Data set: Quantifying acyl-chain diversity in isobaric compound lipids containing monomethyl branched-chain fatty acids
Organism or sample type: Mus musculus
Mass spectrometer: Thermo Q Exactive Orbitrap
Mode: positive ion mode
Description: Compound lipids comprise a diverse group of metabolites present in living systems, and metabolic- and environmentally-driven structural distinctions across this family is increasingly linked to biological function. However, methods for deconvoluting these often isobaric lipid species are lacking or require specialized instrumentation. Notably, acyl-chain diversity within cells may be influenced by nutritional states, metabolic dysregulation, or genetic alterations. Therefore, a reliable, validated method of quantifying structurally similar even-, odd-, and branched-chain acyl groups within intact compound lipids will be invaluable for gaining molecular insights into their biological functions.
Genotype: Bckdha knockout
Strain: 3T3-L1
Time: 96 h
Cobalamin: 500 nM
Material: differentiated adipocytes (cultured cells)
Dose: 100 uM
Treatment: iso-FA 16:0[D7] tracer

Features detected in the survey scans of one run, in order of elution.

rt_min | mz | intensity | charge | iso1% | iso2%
20.85 | 622.538 | 3.7e5 | 1 | 48 | -
20.85 | 818.566 | 3.7e5 | 1 | 49 | -
20.85 | 558.509 | 3.6e5 | - | - | -
20.86 | 339.289 | 2.7e6 | 1 | 20 | 3
20.86 | 753.613 | 1.9e6 | 1 | 57 | 19
20.86 | 605.454 | 1.6e6 | 1 | 38 | 9
20.86 | 567.498 | 1.6e6 | 1 | 42 | -
20.86 | 593.513 | 1.1e6 | 1 | 32 | -
20.86 | 1155.970 | 6.5e5 | 1 | 70 | 28
20.86 | 665.510 | 5.7e5 | 1 | 51 | -
20.86 | 629.549 | 5.6e5 | 1 | 38 | -
20.86 | 1558.178 | 4.3e5 | 1 | 96 | 48
20.86 | 640.586 | 4.2e5 | 1 | 43 | -
20.86 | 979.757 | 3.8e5 | 1 | 68 | -
20.86 | 626.571 | 3.3e5 | 1 | 45 | -
20.86 | 666.602 | 3.3e5 | 1 | 48 | -
20.86 | 668.618 | 3.1e5 | - | - | -
20.88 | 638.571 | 1.1e6 | 1 | 41 | -
20.88 | 631.469 | 9.8e5 | 1 | 43 | -
20.88 | 1181.987 | 3.7e5 | 1 | 66 | -
20.89 | 792.551 | 2.0e6 | 1 | 52 | 13
20.89 | 761.618 | 1.3e6 | - | - | -
20.90 | 781.621 | 1.2e6 | 1 | 47 | 10
20.90 | 838.631 | 3.3e5 | 1 | 50 | -
20.92 | 822.660 | 1.2e6 | 1 | 52 | 47
20.92 | 844.641 | 4.8e5 | 1 | 52 | -
20.92 | 679.431 | 4.7e5 | 1 | 41 | -
20.93 | 437.345 | 3.0e6 | - | - | -
20.93 | 798.636 | 5.7e5 | 1 | 54 | 19
20.93 | 814.532 | 3.8e5 | 1 | 42 | -
20.93 | 850.785 | 3.3e5 | 1 | 40 | -
20.93 | 716.558 | 3.2e5 | - | - | -
20.93 | 848.769 | 3.1e5 | - | - | -
20.95 | 639.538 | 4.0e5 | 1 | 37 | -
20.98 | 551.551 | 1.5e6 | 1 | 43 | 8
20.98 | 652.671 | 8.7e5 | 1 | 44 | 9
20.99 | 720.554 | 5.9e5 | 1 | 43 | 14
21.01 | 588.532 | 1.1e6 | 1 | 42 | 9
21.01 | 776.615 | 4.6e5 | 1 | 55 | -
21.01 | 778.573 | 4.1e5 | 1 | 48 | -
21.01 | 804.631 | 3.7e5 | 1 | 69 | -
21.01 | 763.634 | 3.7e5 | - | - | -
21.02 | 768.551 | 3.0e6 | 1 | 46 | -
21.02 | 566.551 | 2.0e6 | 1 | 43 | 7
21.02 | 790.532 | 6.7e5 | 1 | 48 | -
21.02 | 636.556 | 6.1e5 | 1 | 44 | -
21.02 | 641.512 | 4.1e5 | 1 | 46 | 13
21.02 | 784.583 | 3.2e5 | - | - | -
21.03 | 807.635 | 1.7e6 | 1 | 52 | 13
21.03 | 796.621 | 7.8e5 | 1 | 50 | -
21.03 | 605.550 | 5.4e5 | 1 | 50 | -
21.05 | 776.556 | 8.4e5 | 1 | 54 | -
21.06 | 780.590 | 1.6e6 | - | - | -
21.08 | 778.616 | 2.4e6 | 1 | 49 | 11
21.08 | 612.592 | 1.2e6 | 1 | 36 | -
21.08 | 756.634 | 1.1e6 | 1 | 48 | 15
21.08 | 739.627 | 3.7e5 | - | - | -
21.10 | 830.648 | 9.7e5 | 1 | 47 | 14
21.10 | 808.667 | 3.8e5 | 1 | 56 | -
21.11 | 761.618 | 5.1e5 | 1 | 53 | -
21.14 | 803.543 | 8.9e5 | 1 | 57 | -
21.14 | 755.665 | 5.2e5 | 1 | 39 | 14
21.14 | 660.556 | 4.8e5 | 1 | 48 | -
21.14 | 665.511 | 4.2e5 | 1 | 35 | -
21.14 | 719.652 | 3.7e5 | 1 | 57 | 15
21.15 | 840.648 | 7.9e5 | 1 | 62 | 17
21.15 | 574.556 | 4.5e5 | 1 | 41 | -
21.15 | 592.566 | 3.6e5 | 1 | 47 | -
21.15 | 702.566 | 3.5e5 | 1 | 52 | -
21.17 | 799.670 | 1.4e6 | 1 | 56 | 16
21.17 | 607.564 | 9.4e5 | 1 | 41 | -
21.17 | 798.637 | 6.0e5 | 1 | 29 | -
21.17 | 821.651 | 4.2e5 | 1 | 54 | -
21.17 | 385.274 | 3.7e5 | 1 | 25 | -
21.18 | 610.540 | 1.6e6 | 1 | 39 | 8
21.18 | 638.535 | 1.5e6 | 1 | 38 | -
21.18 | 661.610 | 1.1e6 | 1 | 40 | 12
21.18 | 659.595 | 7.3e5 | 1 | 50 | -
21.18 | 612.519 | 4.6e5 | 1 | 41 | -
21.18 | 675.626 | 3.3e5 | 1 | 39 | -
21.20 | 832.240 | 2.1e6 | 1 | 77 | 63
21.20 | 772.621 | 6.5e5 | 1 | 52 | -
21.21 | 745.668 | 1.7e6 | 1 | 57 | 14
21.21 | 760.584 | 1.0e6 | 1 | 48 | 24
21.21 | 750.623 | 9.8e5 | 1 | 51 | -
21.21 | 804.633 | 8.0e5 | 1 | 56 | 17
21.21 | 822.754 | 5.7e5 | 1 | 48 | -
21.21 | 782.650 | 5.4e5 | 1 | 49 | -
21.21 | 848.770 | 4.1e5 | 1 | 64 | -
21.21 | 746.605 | 3.8e5 | 1 | 41 | -
21.21 | 773.700 | 3.7e5 | 1 | 60 | -
21.21 | 603.496 | 3.6e5 | 1 | 41 | -
21.21 | 850.785 | 3.5e5 | - | - | -
21.21 | 732.552 | 3.3e5 | - | - | -
21.23 | 605.584 | 1.8e6 | 1 | 39 | 7
21.23 | 780.590 | 1.7e6 | 1 | 49 | -
21.23 | 802.572 | 4.6e5 | 1 | 37 | -
21.24 | 708.613 | 1.7e6 | 1 | 54 | 23
21.24 | 694.598 | 1.7e6 | 1 | 47 | 24
21.24 | 381.299 | 1.2e6 | 1 | 25 | -
21.24 | 722.629 | 1.1e6 | 1 | 56 | 15
21.24 | 673.480 | 1.1e6 | 1 | 43 | 17
21.24 | 736.644 | 9.1e5 | 1 | 55 | -
21.24 | 565.591 | 6.2e5 | 1 | 41 | -
21.24 | 666.565 | 5.6e5 | 1 | 58 | -
21.24 | 547.471 | 4.6e5 | - | - | -
21.24 | 600.628 | 3.8e5 | 1 | 37 | -
21.27 | 776.556 | 1.6e6 | 1 | 52 | -
21.27 | 750.559 | 6.5e5 | - | - | -
21.27 | 768.590 | 3.6e5 | - | - | -
21.28 | 748.621 | 1.1e6 | 1 | 39 | -
21.28 | 712.608 | 7.6e5 | 1 | 48 | 14
21.28 | 798.538 | 5.7e5 | 1 | 44 | -
21.28 | 717.563 | 3.9e5 | 1 | 41 | -
21.28 | 773.652 | 3.8e5 | - | - | -
21.28 | 737.618 | 3.7e5 | - | - | -
21.30 | 467.373 | 5.1e5 | 1 | 32 | -
21.31 | 774.634 | 9.1e5 | 1 | 59 | 17
21.31 | 744.582 | 7.5e5 | - | - | -
21.33 | 797.674 | 3.4e5 | 1 | 57 | -
21.34 | 631.490 | 2.2e6 | 1 | 46 | 9
21.34 | 600.519 | 1.4e6 | 1 | 37 | 9
21.34 | 655.569 | 8.4e5 | 1 | 30 | 12
21.34 | 769.594 | 6.8e5 | 1 | 73 | -
21.34 | 668.582 | 6.3e5 | 1 | 53 | 18
21.34 | 820.581 | 4.7e5 | 1 | 45 | 17
21.34 | 647.465 | 4.5e5 | 1 | 43 | -
21.34 | 353.268 | 4.2e5 | 1 | 21 | -
21.34 | 818.650 | 3.1e5 | 1 | 40 | -
21.36 | 798.600 | 1.6e6 | 1 | 46 | 12
21.36 | 994.716 | 4.1e5 | 1 | 71 | 19
21.36 | 803.635 | 3.9e5 | - | - | -
21.36 | 792.671 | 3.5e5 | 1 | 49 | -
21.36 | 355.283 | 3.3e5 | - | - | -
21.36 | 842.710 | 3.2e5 | 1 | 57 | -
21.37 | 624.640 | 3.3e6 | 1 | 41 | 10
21.37 | 310.310 | 1.6e6 | 1 | 22 | -
21.37 | 764.639 | 1.6e6 | 1 | 64 | -
21.37 | 820.729 | 9.8e5 | 1 | 47 | 21
21.37 | 465.357 | 6.5e5 | 1 | 32 | -
21.37 | 662.571 | 5.8e5 | 1 | 46 | -
21.37 | 281.294 | 4.9e5 | 1 | 18 | -
21.37 | 309.326 | 4.1e5 | - | - | -
21.37 | 623.619 | 4.0e5 | - | - | -
21.37 | 972.735 | 4.0e5 | 1 | 62 | 29
21.37 | 1130.126 | 4.0e5 | 1 | 97 | 40
21.37 | 641.511 | 3.9e5 | 1 | 51 | -
21.37 | 667.528 | 3.4e5 | 1 | 50 | -
21.37 | 686.570 | 3.2e5 | 1 | 59 | -
21.38 | 1152.108 | 2.3e6 | 1 | 70 | 31
21.38 | 282.278 | 1.8e6 | 1 | 20 | -
21.38 | 743.579 | 1.7e6 | - | - | -
21.38 | 678.566 | 1.3e6 | 1 | 46 | -
21.38 | 609.604 | 9.7e5 | - | - | -
21.38 | 766.655 | 9.1e5 | 1 | 48 | -
21.38 | 603.522 | 7.0e5 | 1 | 44 | -
21.38 | 824.652 | 5.6e5 | 1 | 45 | -
21.38 | 757.593 | 3.9e5 | - | - | -
21.38 | 683.521 | 3.5e5 | 1 | 50 | -
21.38 | 780.670 | 3.4e5 | 1 | 59 | -
21.38 | 549.488 | 3.3e5 | 1 | 47 | -
21.38 | 794.685 | 3.1e5 | - | - | -
21.40 | 558.547 | 2.0e6 | 1 | 38 | 7
21.40 | 799.668 | 8.4e5 | 1 | 39 | 13
21.40 | 614.513 | 3.8e5 | 1 | 46 | -
21.40 | 704.557 | 3.6e5 | - | - | -
21.40 | 636.556 | 3.4e5 | - | - | -
21.41 | 619.600 | 3.4e6 | 1 | 40 | 10
21.41 | 730.574 | 2.0e6 | 1 | 48 | -
21.41 | 320.317 | 1.3e6 | 1 | 20 | -
21.41 | 593.584 | 1.3e6 | 1 | 43 | 8
21.41 | 584.562 | 1.3e6 | 1 | 46 | 14
21.41 | 313.273 | 7.3e5 | - | - | -
21.41 | 752.556 | 6.3e5 | 1 | 47 | -
21.43 | 640.528 | 4.2e5 | 1 | 24 | -
21.46 | 816.647 | 1.1e6 | 1 | 52 | -
21.49 | 429.240 | 1.2e6 | 1 | 30 | -
21.49 | 790.630 | 1.0e6 | 1 | 44 | 19
21.49 | 435.321 | 7.4e5 | 1 | 37 | -
21.49 | 780.589 | 4.6e5 | - | - | -
21.49 | 794.714 | 3.9e5 | 1 | 57 | -
21.49 | 826.667 | 3.7e5 | 1 | 55 | -
21.50 | 450.357 | 3.4e6 | 1 | 32 | -
21.50 | 851.638 | 5.9e5 | 1 | 47 | 17
21.50 | 842.663 | 4.8e5 | 1 | 58 | 25
21.50 | 694.597 | 4.4e5 | 1 | 43 | -
21.50 | 903.654 | 4.0e5 | 1 | 62 | -
21.50 | 893.624 | 3.8e5 | 1 | 55 | 37
21.50 | 671.521 | 3.4e5 | 1 | 47 | -
21.51 | 465.376 | 1.6e6 | - | - | -
21.51 | 647.595 | 7.7e5 | 1 | 46 | 15
21.51 | 822.754 | 4.1e5 | 1 | 53 | -
21.51 | 848.769 | 3.7e5 | - | - | -
21.54 | 906.259 | 9.1e5 | 1 | 84 | 73
21.56 | 603.534 | 1.1e6 | 1 | 40 | 10
21.56 | 607.469 | 5.2e5 | 1 | 43 | -
21.57 | 643.527 | 3.1e6 | 1 | 45 | -
21.57 | 586.540 | 2.7e6 | - | - | -
21.57 | 633.485 | 1.0e6 | 1 | 40 | 13
21.57 | 595.529 | 8.9e5 | 1 | 39 | -
21.57 | 1186.019 | 4.6e5 | 1 | 81 | 38
21.57 | 629.550 | 3.7e5 | 1 | 40 | -
21.57 | 1212.033 | 3.5e5 | 1 | 85 | 32
21.57 | 668.617 | 3.4e5 | 1 | 55 | -
21.57 | 666.602 | 3.2e5 | 1 | 48 | -
21.57 | 1160.002 | 3.1e5 | 1 | 93 | 29
21.59 | 667.527 | 3.2e6 | 1 | 47 | 12
21.59 | 782.605 | 1.7e6 | 1 | 53 | 15
21.59 | 808.621 | 7.2e5 | - | - | -
21.59 | 690.602 | 5.5e5 | 1 | 50 | -
21.59 | 645.543 | 5.0e5 | 1 | 50 | -
21.59 | 804.587 | 4.6e5 | 1 | 58 | -
21.60 | 341.304 | 8.7e5 | 1 | 24 | -
21.60 | 688.587 | 5.2e5 | 1 | 41 | -
21.60 | 614.535 | 4.9e5 | 1 | 40 | -
21.60 | 683.499 | 3.4e5 | 1 | 46 | 73
21.63 | 768.635 | 6.8e5 | 1 | 52 | 21
21.63 | 728.582 | 4.4e5 | 1 | 55 | -
21.63 | 759.683 | 3.2e5 | 1 | 53 | -
21.63 | 773.699 | 3.2e5 | - | - | -
21.65 | 754.727 | 5.8e5 | 1 | 49 | 15
21.65 | 850.785 | 3.3e5 | - | - | -
21.66 | 792.671 | 1.9e6 | 1 | 58 | -
21.66 | 822.753 | 5.3e5 | - | - | -
21.66 | 630.618 | 4.9e5 | 1 | 46 | -
21.66 | 848.769 | 3.6e5 | 1 | 67 | -
21.66 | 760.584 | 3.3e5 | - | - | -
21.67 | 640.551 | 1.7e6 | 1 | 45 | -
21.67 | 645.506 | 3.4e5 | 1 | 43 | -
21.69 | 704.582 | 3.2e5 | - | - | -
21.70 | 531.440 | 7.5e5 | 1 | 41 | -
21.74 | 835.666 | 2.8e6 | 1 | 48 | 18
21.74 | 579.582 | 1.6e6 | 1 | 48 | 10
21.74 | 642.639 | 1.2e6 | 1 | 41 | 9
21.74 | 576.571 | 1.2e6 | 1 | 41 | 10
21.74 | 680.702 | 1.1e6 | 1 | 43 | 11
21.74 | 594.581 | 7.5e5 | 1 | 49 | -
21.74 | 616.564 | 3.9e5 | 1 | 52 | -
21.76 | 766.655 | 2.4e6 | 1 | 52 | -
21.76 | 604.602 | 5.1e5 | 1 | 42 | 14
21.76 | 622.613 | 3.3e5 | 1 | 48 | -
21.77 | 628.602 | 2.4e6 | 1 | 47 | -
21.77 | 646.613 | 2.2e6 | 1 | 46 | -
21.77 | 675.626 | 3.3e5 | - | - | -
21.79 | 666.566 | 2.9e6 | 1 | 45 | -
21.79 | 689.641 | 2.7e6 | 1 | 48 | 14
21.79 | 668.596 | 1.0e6 | 1 | 54 | 16
21.79 | 717.673 | 1.0e6 | 1 | 49 | 17
21.79 | 703.657 | 9.5e5 | 1 | 48 | 20
21.79 | 731.688 | 7.9e5 | 1 | 47 | -
21.79 | 682.541 | 5.2e5 | 1 | 39 | 14
21.79 | 660.605 | 3.6e5 | - | - | -
21.80 | 747.683 | 1.5e6 | 1 | 51 | 13
21.80 | 752.638 | 7.2e5 | 1 | 48 | 15
21.80 | 745.704 | 6.1e5 | 1 | 40 | -
21.80 | 591.655 | 6.1e5 | 1 | 46 | -
21.80 | 775.714 | 3.5e5 | 1 | 41 | -
21.83 | 640.623 | 5.0e5 | 1 | 46 | -
21.84 | 773.699 | 7.3e5 | 1 | 58 | -
21.84 | 980.278 | 5.6e5 | 1 | 96 | 93
21.84 | 808.701 | 3.5e5 | - | - | -
21.86 | 789.684 | 4.9e5 | 1 | 60 | -
21.86 | 704.582 | 4.3e5 | 1 | 44 | -
21.86 | 778.654 | 3.6e5 | 1 | 56 | -
21.87 | 602.587 | 1.3e6 | 1 | 46 | -
21.87 | 620.597 | 1.0e6 | 1 | 51 | -
21.87 | 642.580 | 6.0e5 | 1 | 47 | 18
21.89 | 832.663 | 1.3e6 | 1 | 51 | 24
21.89 | 687.626 | 9.6e5 | 1 | 47 | -
21.89 | 810.681 | 7.4e5 | 1 | 49 | -
21.89 | 730.597 | 4.1e5 | 1 | 47 | -
21.89 | 765.648 | 3.7e5 | - | - | -
21.93 | 381.299 | 2.1e6 | 1 | 25 | -
21.93 | 736.644 | 1.4e6 | 1 | 48 | -
21.93 | 801.684 | 1.4e6 | 1 | 44 | -
21.93 | 722.629 | 1.3e6 | 1 | 47 | -
21.93 | 750.659 | 8.6e5 | 1 | 64 | 15
21.93 | 764.676 | 7.9e5 | 1 | 38 | -
21.93 | 701.511 | 7.8e5 | 1 | 53 | 19
21.93 | 467.372 | 7.6e5 | 1 | 31 | -
21.93 | 792.670 | 6.9e5 | 1 | 62 | -
21.93 | 409.330 | 6.5e5 | 1 | 28 | -
21.93 | 707.599 | 5.1e5 | - | - | -
21.95 | 696.613 | 3.3e6 | 1 | 47 | 17
21.95 | 724.644 | 3.0e6 | 1 | 43 | 13
21.95 | 740.639 | 2.3e6 | 1 | 51 | 13
21.95 | 675.495 | 2.1e6 | 1 | 44 | 15
21.95 | 738.660 | 2.0e6 | 1 | 51 | 10
21.95 | 383.315 | 1.6e6 | 1 | 24 | -
21.95 | 549.487 | 1.5e6 | 1 | 36 | -
21.95 | 745.594 | 1.2e6 | 1 | 53 | 14
21.95 | 633.506 | 1.2e6 | 1 | 44 | 10
21.95 | 1049.799 | 3.9e5 | 1 | 67 | -
21.95 | 1296.054 | 3.4e5 | 1 | 102 | 44
21.95 | 823.665 | 3.3e5 | 1 | 57 | -
21.97 | 493.388 | 3.2e5 | 1 | 40 | -
21.99 | 766.654 | 1.8e6 | 1 | 57 | -
21.99 | 771.610 | 8.0e5 | 1 | 53 | 15
22.00 | 794.685 | 4.0e5 | 1 | 48 | -
22.02 | 784.621 | 1.1e6 | 1 | 52 | -
22.03 | 675.626 | 1.1e6 | 1 | 41 | -
22.05 | 758.605 | 2.2e6 | 1 | 49 | -
22.05 | 706.597 | 9.4e5 | - | - | -
22.05 | 780.587 | 6.9e5 | 1 | 48 | -
22.05 | 355.283 | 4.1e5 | - | - | -
22.06 | 852.685 | 3.2e5 | 1 | 68 | -
22.08 | 615.579 | 3.3e6 | 1 | 43 | 9
22.08 | 652.671 | 1.5e6 | 1 | 49 | 11
22.08 | 664.587 | 1.1e6 | 1 | 45 | 11
22.08 | 669.542 | 8.0e5 | 1 | 41 | 13
22.08 | 820.663 | 8.0e5 | 1 | 53 | -
22.08 | 309.326 | 4.3e5 | - | - | -
22.09 | 638.656 | 2.5e6 | 1 | 51 | 11
22.09 | 310.310 | 1.4e6 | 1 | 25 | -
22.09 | 1208.171 | 6.6e5 | 1 | 84 | 39
22.09 | 798.681 | 5.5e5 | 1 | 46 | 20
22.09 | 637.634 | 4.8e5 | - | - | -
22.09 | 974.750 | 4.2e5 | 1 | 59 | 23
22.09 | 822.675 | 3.8e5 | - | - | -
22.09 | 996.731 | 3.4e5 | 1 | 54 | -
22.12 | 822.746 | 5.4e5 | 1 | 69 | -
22.12 | 1054.296 | 5.1e5 | 1 | 100 | 85
22.12 | 760.617 | 4.5e5 | 1 | 58 | 16
22.12 | 626.570 | 4.1e5 | 1 | 43 | -
22.15 | 860.733 | 5.6e5 | 1 | 60 | -
22.16 | 694.598 | 1.8e6 | 1 | 52 | -
22.16 | 547.472 | 9.0e5 | 1 | 37 | -
22.16 | 841.687 | 7.6e5 | 1 | 57 | -
22.16 | 837.736 | 4.5e5 | - | - | -
22.18 | 696.613 | 8.5e5 | 1 | 46 | -
22.18 | 699.553 | 3.4e5 | 1 | 52 | -
22.19 | 673.537 | 8.8e5 | 1 | 53 | 12
22.19 | 720.613 | 5.6e5 | 1 | 49 | -
22.19 | 810.637 | 4.9e5 | 1 | 52 | -
22.19 | 649.610 | 4.3e5 | - | - | -
22.21 | 715.657 | 1.1e6 | 1 | 48 | -
22.21 | 696.685 | 3.8e5 | 1 | 50 | -
22.24 | 844.678 | 5.1e5 | 1 | 54 | 18
22.25 | 619.527 | 1.8e6 | 1 | 37 | 9
22.25 | 579.534 | 1.3e6 | 1 | 38 | 6
22.25 | 640.587 | 1.0e6 | 1 | 49 | 16
22.25 | 645.542 | 1.0e6 | 1 | 47 | 7
22.25 | 605.550 | 4.2e5 | 1 | 41 | -
22.25 | 313.273 | 3.6e5 | 1 | 21 | -
22.27 | 642.566 | 7.8e5 | 1 | 45 | -
22.27 | 614.571 | 7.7e5 | - | - | -
22.27 | 341.304 | 5.4e5 | 1 | 22 | -
22.31 | 670.670 | 2.7e6 | 1 | 37 | 9
22.31 | 834.717 | 6.2e5 | 1 | 63 | -
22.31 | 698.701 | 4.3e5 | 1 | 45 | -
22.32 | 670.611 | 2.3e6 | 1 | 45 | 13
22.32 | 735.733 | 3.3e5 | 1 | 52 | -
22.35 | 836.732 | 7.6e5 | 1 | 65 | -
22.36 | 1128.316 | 4.0e5 | 1 | 110 | 100
22.38 | 794.686 | 2.9e6 | 1 | 53 | 17
22.38 | 632.630 | 7.2e5 | 1 | 47 | 12
22.39 | 264.268 | 3.1e5 | 1 | 21 | -
22.41 | 810.717 | 5.5e5 | 1 | 66 | -
22.41 | 815.670 | 4.4e5 | 1 | 63 | -
22.41 | 778.691 | 3.5e5 | - | - | -
22.42 | 604.602 | 3.0e6 | 1 | 47 | 9
22.42 | 622.613 | 2.6e6 | 1 | 47 | 10
22.42 | 717.673 | 1.3e6 | 1 | 53 | -
22.42 | 644.595 | 1.1e6 | 1 | 41 | 10
22.42 | 745.704 | 5.8e5 | 1 | 51 | -
22.42 | 759.719 | 4.4e5 | 1 | 53 | 16
22.44 | 549.488 | 7.6e5 | 1 | 43 | -
22.44 | 731.688 | 5.7e5 | 1 | 56 | -
22.44 | 773.735 | 3.4e5 | 1 | 63 | -
22.45 | 734.629 | 3.3e6 | 1 | 51 | -
22.45 | 705.672 | 7.0e5 | 1 | 50 | 12
22.45 | 739.584 | 6.9e5 | 1 | 52 | 15
22.45 | 603.548 | 5.2e5 | 1 | 46 | -
22.45 | 822.753 | 4.8e5 | - | - | -
22.45 | 411.346 | 4.7e5 | 1 | 26 | -
22.45 | 654.567 | 4.2e5 | - | - | -
22.45 | 390.359 | 4.1e5 | 1 | 24 | -
22.45 | 762.660 | 4.0e5 | 1 | 63 | -
22.45 | 662.619 | 3.8e5 | - | - | -
22.45 | 558.547 | 3.6e5 | 1 | 43 | -
22.47 | 719.687 | 7.1e5 | 1 | 41 | 11
22.47 | 733.704 | 6.5e5 | 1 | 37 | -
22.47 | 747.719 | 4.5e5 | 1 | 43 | -
22.48 | 727.565 | 1.0e6 | 1 | 61 | 14
22.48 | 749.548 | 3.3e5 | - | - | -
22.50 | 744.592 | 6.3e5 | 1 | 60 | 11
22.52 | 236.083 | 4.2e5 | - | - | -
22.54 | 670.611 | 1.3e6 | 1 | 43 | 13
22.55 | 630.618 | 2.6e6 | 1 | 44 | 11
22.55 | 648.629 | 2.5e6 | 1 | 44 | 14
22.55 | 713.568 | 1.4e6 | 1 | 49 | 15
22.55 | 737.648 | 5.3e5 | - | - | -
22.56 | 764.675 | 4.9e5 | 1 | 54 | -
22.57 | 738.660 | 2.2e6 | 1 | 50 | -
22.57 | 724.644 | 2.2e6 | 1 | 48 | -
22.57 | 752.675 | 1.9e6 | 1 | 52 | 13
22.57 | 766.691 | 1.4e6 | 1 | 50 | 15
22.57 | 703.527 | 1.2e6 | 1 | 50 | 13
22.57 | 409.331 | 1.2e6 | 1 | 28 | -
22.57 | 869.793 | 4.5e5 | 1 | 65 | -
